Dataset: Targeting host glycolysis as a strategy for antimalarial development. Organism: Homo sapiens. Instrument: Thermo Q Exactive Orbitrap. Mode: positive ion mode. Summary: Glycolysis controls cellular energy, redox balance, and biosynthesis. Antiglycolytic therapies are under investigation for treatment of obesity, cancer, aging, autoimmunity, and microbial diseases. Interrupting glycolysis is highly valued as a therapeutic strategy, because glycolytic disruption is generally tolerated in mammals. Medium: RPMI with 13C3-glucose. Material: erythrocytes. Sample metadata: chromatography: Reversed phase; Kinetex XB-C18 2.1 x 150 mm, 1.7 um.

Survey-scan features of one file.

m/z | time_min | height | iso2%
198.097 | 1.19 | 7.1e5 | -
414.046 | 1.19 | 6.9e5 | -
327.080 | 1.19 | 6.2e5 | -
145.050 | 1.19 | 5.9e5 | -
109.102 | 1.19 | 5.5e5 | -
88.040 | 1.19 | 5.1e5 | -
472.081 | 1.19 | 4.5e5 | -
235.206 | 1.19 | 4.5e5 | -
127.087 | 1.19 | 4.4e5 | -
201.549 | 1.19 | 4.0e5 | -
127.039 | 1.19 | 3.1e5 | -
74.061 | 1.20 | 8.6e6 | -
100.076 | 1.20 | 6.0e6 | -
149.024 | 1.20 | 2.4e6 | -
113.108 | 1.20 | 2.2e6 | -
113.964 | 1.20 | 2.1e6 | -
159.113 | 1.20 | 8.3e5 | -
249.206 | 1.20 | 6.6e5 | -
475.091 | 1.20 | 5.5e5 | -
182.985 | 1.20 | 4.7e5 | -
233.982 | 1.20 | 4.7e5 | -
186.957 | 1.20 | 4.6e5 | -
80.050 | 1.20 | 4.5e5 | -
163.076 | 1.20 | 4.3e5 | -
121.029 | 1.20 | 4.3e5 | -
284.005 | 1.20 | 4.3e5 | -
151.112 | 1.20 | 4.3e5 | -
85.077 | 1.20 | 3.6e5 | -
139.112 | 1.20 | 3.1e5 | -
204.123 | 1.21 | 4.2e7 | -
144.102 | 1.21 | 4.1e7 | -
72.082 | 1.21 | 2.5e7 | -
160.133 | 1.21 | 1.7e7 | -
148.061 | 1.21 | 9.3e6 | -
230.096 | 1.21 | 4.7e6 | -
134.027 | 1.21 | 4.5e6 | -
203.139 | 1.21 | 3.0e6 | -
192.160 | 1.21 | 2.8e6 | -
186.113 | 1.21 | 2.6e6 | -
114.092 | 1.21 | 2.3e6 | -
260.053 | 1.21 | 2.0e6 | -
188.128 | 1.21 | 1.5e6 | -
172.133 | 1.21 | 9.1e5 | -
386.160 | 1.21 | 6.4e5 | -
79.022 | 1.22 | 2.3e9 | -
182.081 | 1.22 | 3.7e7 | -
123.056 | 1.22 | 3.5e7 | -
150.059 | 1.22 | 2.6e7 | -
241.155 | 1.22 | 2.4e7 | -
136.076 | 1.22 | 1.5e7 | -
229.155 | 1.22 | 1.4e7 | -
218.139 | 1.22 | 1.2e7 | -
165.055 | 1.22 | 9.3e6 | -
123.044 | 1.22 | 6.9e6 | -
133.032 | 1.22 | 6.0e6 | -
375.224 | 1.22 | 4.4e6 | -
262.129 | 1.22 | 2.5e6 | -
262.165 | 1.22 | 2.4e6 | -
205.119 | 1.22 | 1.4e6 | -
246.091 | 1.22 | 1.3e6 | -
215.139 | 1.22 | 1.1e6 | -
219.134 | 1.22 | 7.7e5 | -
132.102 | 1.23 | 3.0e8 | -
101.004 | 1.23 | 4.7e7 | 4
797.212 | 1.23 | 7.9e6 | -
210.116 | 1.23 | 5.5e6 | -
116.978 | 1.23 | 5.1e6 | -
87.101 | 1.23 | 5.1e6 | -
507.355 | 1.23 | 2.9e6 | -
179.017 | 1.23 | 2.6e6 | -
890.767 | 1.23 | 2.4e6 | -
720.526 | 1.23 | 2.2e6 | -
890.647 | 1.23 | 2.1e6 | -
891.003 | 1.23 | 1.6e6 | -
79.022 | 1.24 | 2.5e9 | -
166.087 | 1.24 | 8.8e6 | -
120.081 | 1.24 | 7.7e6 | -
721.049 | 1.24 | 4.1e6 | -
688.778 | 1.24 | 3.1e6 | -
757.001 | 1.24 | 2.7e6 | -
890.707 | 1.24 | 2.5e6 | -
687.731 | 1.24 | 1.6e6 | -
796.209 | 1.24 | 1.5e6 | -
758.252 | 1.24 | 1.4e6 | -
890.590 | 1.24 | 1.3e6 | -
719.144 | 1.24 | 1.3e6 | -
797.531 | 1.24 | 1.2e6 | -
796.421 | 1.24 | 1.0e6 | -
755.002 | 1.24 | 9.7e5 | -
754.901 | 1.24 | 7.7e5 | -
841.334 | 1.25 | 8.8e6 | -
757.151 | 1.25 | 6.7e6 | -
841.502 | 1.25 | 6.5e6 | -
757.452 | 1.25 | 5.9e6 | -
658.743 | 1.25 | 4.0e6 | -
414.216 | 1.25 | 3.7e6 | -
188.071 | 1.25 | 2.9e6 | -
841.056 | 1.25 | 2.6e6 | -
205.098 | 1.25 | 2.1e6 | -
721.574 | 1.25 | 1.7e6 | -
398.242 | 1.25 | 1.3e6 | -
720.343 | 1.25 | 1.2e6 | -
796.367 | 1.25 | 1.1e6 | -
753.450 | 1.25 | 9.7e5 | -
836.444 | 1.25 | 8.0e5 | -
797.159 | 1.26 | 9.9e6 | -
721.193 | 1.26 | 6.5e6 | -
721.623 | 1.26 | 1.8e6 | -
688.274 | 1.26 | 1.6e6 | -
756.502 | 1.26 | 1.5e6 | -
756.603 | 1.26 | 1.4e6 | -
796.158 | 1.26 | 1.4e6 | -
794.947 | 1.26 | 1.3e6 | -
754.252 | 1.26 | 1.0e6 | -
656.609 | 1.26 | 7.6e5 | -
721.240 | 1.27 | 9.7e6 | -
757.202 | 1.27 | 8.4e6 | -
796.948 | 1.27 | 7.9e6 | -
841.390 | 1.27 | 7.3e6 | -
841.446 | 1.27 | 6.2e6 | -
721.431 | 1.27 | 5.6e6 | -
688.412 | 1.27 | 4.6e6 | -
757.502 | 1.27 | 4.2e6 | -
658.568 | 1.27 | 4.1e6 | -
796.843 | 1.27 | 2.7e6 | -
757.052 | 1.27 | 2.7e6 | -
658.830 | 1.27 | 1.8e6 | -
755.200 | 1.27 | 1.7e6 | -
841.780 | 1.27 | 1.7e6 | -
756.449 | 1.27 | 1.4e6 | -
796.789 | 1.27 | 1.4e6 | -
794.580 | 1.27 | 1.2e6 | -
719.337 | 1.27 | 8.9e5 | -
692.139 | 1.27 | 8.5e5 | -
805.743 | 1.27 | 6.1e5 | -
837.115 | 1.27 | 5.5e5 | -
80.137 | 1.27 | 5.3e5 | -
721.336 | 1.28 | 9.9e6 | -
797.054 | 1.28 | 9.2e6 | -
841.279 | 1.28 | 8.4e6 | -
797.106 | 1.28 | 8.0e6 | -
841.167 | 1.28 | 6.9e6 | -
721.383 | 1.28 | 6.2e6 | -
688.503 | 1.28 | 5.9e6 | -
688.640 | 1.28 | 5.8e6 | -
796.895 | 1.28 | 5.5e6 | -
688.685 | 1.28 | 5.0e6 | -
688.367 | 1.28 | 4.0e6 | -
721.479 | 1.28 | 3.6e6 | -
797.370 | 1.28 | 3.3e6 | -
688.731 | 1.28 | 3.2e6 | -
797.423 | 1.28 | 2.9e6 | -
721.527 | 1.28 | 2.9e6 | -
841.614 | 1.28 | 2.7e6 | -
658.481 | 1.28 | 2.7e6 | -
797.473 | 1.28 | 2.0e6 | -
721.001 | 1.28 | 1.9e6 | -
841.726 | 1.28 | 1.7e6 | -
840.559 | 1.28 | 1.5e6 | -
631.170 | 1.28 | 1.5e6 | -
631.339 | 1.28 | 1.3e6 | -
718.621 | 1.28 | 9.6e5 | -
659.350 | 1.28 | 7.8e5 | -
757.302 | 1.30 | 9.8e6 | -
841.224 | 1.30 | 8.1e6 | -
688.457 | 1.30 | 6.8e6 | -
721.145 | 1.30 | 6.6e6 | -
797.265 | 1.30 | 5.7e6 | -
658.699 | 1.30 | 5.2e6 | -
658.656 | 1.30 | 5.0e6 | -
757.101 | 1.30 | 5.0e6 | -
688.321 | 1.30 | 3.6e6 | -
658.786 | 1.30 | 3.0e6 | -
658.437 | 1.30 | 1.8e6 | -
719.198 | 1.30 | 1.5e6 | -
840.500 | 1.30 | 1.5e6 | -
722.191 | 1.30 | 1.4e6 | -
659.397 | 1.30 | 1.4e6 | -
838.832 | 1.30 | 1.2e6 | -
631.087 | 1.30 | 1.1e6 | -
754.852 | 1.30 | 1.0e6 | -
718.382 | 1.30 | 9.5e5 | -
687.138 | 1.30 | 9.5e5 | -
840.279 | 1.30 | 8.3e5 | -
725.050 | 1.30 | 8.3e5 | -
757.352 | 1.31 | 9.5e6 | -
757.252 | 1.31 | 9.0e6 | -
688.548 | 1.31 | 7.8e6 | -
797.001 | 1.31 | 7.6e6 | -
721.097 | 1.31 | 4.9e6 | -
658.611 | 1.31 | 4.3e6 | -
658.525 | 1.31 | 4.2e6 | -
797.318 | 1.31 | 3.7e6 | -
796.318 | 1.31 | 1.4e6 | -
754.450 | 1.31 | 1.2e6 | -
687.683 | 1.31 | 1.1e6 | -
658.917 | 1.31 | 1.1e6 | -
721.955 | 1.31 | 1.0e6 | -
718.572 | 1.31 | 1.0e6 | -
687.957 | 1.31 | 9.1e5 | -
